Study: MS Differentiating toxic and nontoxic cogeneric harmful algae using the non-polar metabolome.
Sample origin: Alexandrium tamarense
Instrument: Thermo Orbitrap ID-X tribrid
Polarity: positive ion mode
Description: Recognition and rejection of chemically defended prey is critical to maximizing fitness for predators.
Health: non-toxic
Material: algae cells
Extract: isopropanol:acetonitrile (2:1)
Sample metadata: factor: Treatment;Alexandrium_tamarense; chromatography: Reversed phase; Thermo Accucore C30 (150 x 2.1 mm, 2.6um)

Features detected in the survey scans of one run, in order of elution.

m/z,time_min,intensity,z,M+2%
590.351,2.15,9.2e5,1,-
866.530,2.15,9.1e5,1,-
336.311,2.15,8.7e5,-,-
758.520,2.15,7.9e5,1,-
311.237,2.15,7.5e5,-,-
690.437,2.15,6.7e5,1,-
830.574,2.15,6.7e5,1,-
530.803,2.15,6.2e5,2,-
834.615,2.15,6.1e5,1,-
852.478,2.15,5.3e5,1,-
848.585,2.15,5.1e5,1,-
853.540,2.15,4.9e5,-,-
832.557,2.15,4.9e5,-,-
660.429,2.15,4.6e5,-,-
480.787,2.15,4.0e5,2,-
652.442,2.15,3.8e5,-,-
341.266,2.15,3.8e5,-,-
669.319,2.15,3.5e5,-,-
654.458,2.16,2.5e6,1,-
403.284,2.16,2.0e6,1,-
1283.701,2.16,1.8e6,1,38
755.521,2.16,1.6e6,1,13
630.379,2.16,1.5e6,1,-
535.321,2.16,1.4e6,1,-
1242.749,2.16,1.1e6,1,41
704.452,2.16,9.5e5,1,-
595.342,2.16,7.1e5,1,-
644.441,2.16,5.8e5,-,-
173.448,2.16,5.5e5,-,-
692.473,2.16,4.9e5,-,-
481.786,2.16,4.6e5,-,-
978.542,2.16,4.4e5,1,-
769.536,2.16,4.1e5,-,-
1306.777,2.16,3.4e5,-,-
933.592,2.16,3.4e5,-,-
920.586,2.16,3.2e5,-,-
662.405,2.16,3.2e5,-,-
488.794,2.17,1.3e6,2,-
675.401,2.17,1.2e6,-,-
790.589,2.17,9.1e5,1,-
352.321,2.17,7.9e5,1,-
1220.766,2.17,7.0e5,1,49
374.378,2.17,6.8e5,1,-
968.555,2.17,6.5e5,1,-
571.342,2.17,4.4e5,-,-
1237.793,2.17,4.2e5,1,-
1284.687,2.17,4.2e5,1,-
642.479,2.17,3.4e5,-,-
659.287,2.17,2.9e5,-,-
883.528,2.17,2.6e5,-,-
746.563,2.18,1.6e6,1,-
537.811,2.18,1.4e6,2,-
880.509,2.18,1.3e6,1,-
487.795,2.18,1.1e6,2,-
642.458,2.18,1.0e6,1,-
859.449,2.18,1.0e6,1,-
598.453,2.18,5.4e5,-,-
818.505,2.18,5.3e5,-,-
934.604,2.18,5.3e5,-,-
792.505,2.18,4.7e5,1,-
857.492,2.18,3.7e5,-,-
1312.719,2.18,3.1e5,-,-
636.479,2.18,2.8e5,-,-
275.258,2.18,2.8e5,-,-
964.563,2.19,2.3e6,1,-
702.536,2.19,1.9e6,1,-
353.389,2.19,1.2e6,-,-
818.542,2.19,7.6e5,1,-
554.426,2.19,5.6e5,-,-
530.405,2.19,5.6e5,1,-
624.426,2.19,5.4e5,-,-
510.364,2.19,4.3e5,-,-
1008.589,2.19,4.1e5,-,-
950.599,2.19,3.7e5,1,-
693.250,2.19,3.2e5,-,-
912.620,2.19,3.1e5,-,-
546.400,2.19,2.8e5,-,-
658.510,2.20,2.4e6,1,-
609.198,2.20,2.2e6,1,17
962.547,2.20,2.0e6,1,-
669.256,2.20,1.7e6,1,14
1217.389,2.20,6.6e5,1,55
788.531,2.20,6.5e5,1,-
967.503,2.20,5.7e5,1,-
674.463,2.20,5.4e5,-,-
932.588,2.20,5.0e5,-,-
650.225,2.20,4.8e5,-,-
510.400,2.20,3.0e5,-,-
628.442,2.20,2.9e5,-,-
614.484,2.21,2.5e6,1,-
584.416,2.21,1.6e6,1,-
880.594,2.21,1.0e6,1,-
985.513,2.21,7.6e5,1,-
918.573,2.21,7.5e5,-,-
820.557,2.21,6.7e5,-,-
576.426,2.21,5.6e5,-,-
894.609,2.21,4.1e5,1,-
868.524,2.21,3.8e5,1,-
523.374,2.21,3.7e5,-,-
844.557,2.21,3.6e5,1,-
889.612,2.21,3.1e5,1,-
466.374,2.21,3.0e5,-,-
792.526,2.21,3.0e5,1,-
631.180,2.21,2.8e5,-,-
548.395,2.21,2.7e5,-,-
513.357,2.21,2.6e5,-,-
570.458,2.22,2.7e6,1,-
369.384,2.22,8.5e5,1,-
804.562,2.22,5.4e5,-,-
433.274,2.22,3.9e5,-,-
836.552,2.22,3.5e5,-,-
553.350,2.22,2.8e5,-,-
665.500,2.22,2.8e5,2,-
920.588,2.23,6.9e5,-,-
966.569,2.23,4.9e5,-,-
822.467,2.23,3.6e5,-,-
835.576,2.23,3.2e5,-,-
664.419,2.24,1.8e6,1,-
430.389,2.24,1.4e6,1,-
896.625,2.24,1.3e6,1,20
805.448,2.24,9.3e5,-,-
969.518,2.24,9.0e5,1,24
919.576,2.24,5.3e5,-,-
894.573,2.24,4.8e5,1,37
928.615,2.24,4.3e5,1,-
936.583,2.24,4.1e5,1,-
821.561,2.24,3.4e5,-,-
531.387,2.24,3.4e5,-,-
666.458,2.24,2.9e5,-,-
794.503,2.25,2.0e6,1,10
882.573,2.25,1.3e6,1,-
615.404,2.25,1.0e6,1,-
914.599,2.25,8.1e5,1,-
847.487,2.25,6.5e5,1,-
796.534,2.25,5.7e5,1,35
736.500,2.25,5.0e5,-,-
878.578,2.25,4.6e5,1,75
694.521,2.25,4.4e5,2,-
876.583,2.25,3.9e5,1,-
656.494,2.25,3.5e5,-,-
736.479,2.25,3.0e5,-,-
667.461,2.25,2.6e5,-,-
868.557,2.26,2.5e6,1,-
371.101,2.26,2.0e6,1,18
680.473,2.26,1.9e6,1,9
582.207,2.26,1.9e6,1,24
821.445,2.26,1.8e6,1,-
694.489,2.26,1.1e6,1,-
443.334,2.26,1.1e6,-,-
487.361,2.26,8.0e5,-,-
906.570,2.26,7.6e5,1,-
816.562,2.26,6.5e5,1,-
537.149,2.26,6.0e5,-,-
466.410,2.26,4.5e5,-,-
936.683,2.26,4.5e5,-,-
864.514,2.26,3.9e5,1,-
713.481,2.26,3.6e5,-,-
597.394,2.26,3.2e5,-,-
850.568,2.26,2.9e5,-,-
1345.816,2.26,2.9e5,1,-
421.352,2.26,2.8e5,-,-
519.139,2.26,2.7e5,-,-
510.436,2.26,2.6e5,-,-
802.547,2.27,1.8e6,1,-
798.479,2.27,1.3e6,1,-
770.541,2.27,7.6e5,1,-
848.631,2.27,7.3e5,1,-
676.500,2.27,6.6e5,1,-
612.468,2.27,5.1e5,-,-
691.467,2.27,5.0e5,2,-
797.568,2.27,4.9e5,1,-
846.552,2.27,3.2e5,1,-
696.505,2.27,3.0e5,-,-
735.494,2.27,2.8e5,-,-
270.316,2.27,2.7e5,-,-
682.489,2.27,6.1e5,1,-
669.454,2.27,5.5e5,2,-
765.457,2.27,4.4e5,1,-
746.521,2.27,3.1e5,-,-
464.431,2.27,3.1e5,-,-
724.043,2.27,3.0e5,-,-
940.649,2.27,2.9e5,-,-
570.379,2.27,2.8e5,-,-
394.353,2.28,1.9e6,1,-
786.552,2.28,1.5e6,1,10
377.326,2.28,1.1e6,-,-
804.605,2.28,1.1e6,1,-
647.441,2.28,7.4e5,2,-
926.635,2.28,5.2e5,-,-
927.639,2.28,5.2e5,-,-
422.384,2.28,4.6e5,-,-
636.447,2.28,4.5e5,-,-
550.875,2.28,4.0e5,2,-
568.442,2.28,3.8e5,-,-
698.483,2.28,3.0e5,-,-
760.578,2.29,1.6e6,1,-
487.795,2.29,1.2e6,2,-
783.552,2.29,1.1e6,1,23
350.326,2.29,1.1e6,-,-
488.794,2.29,1.0e6,2,-
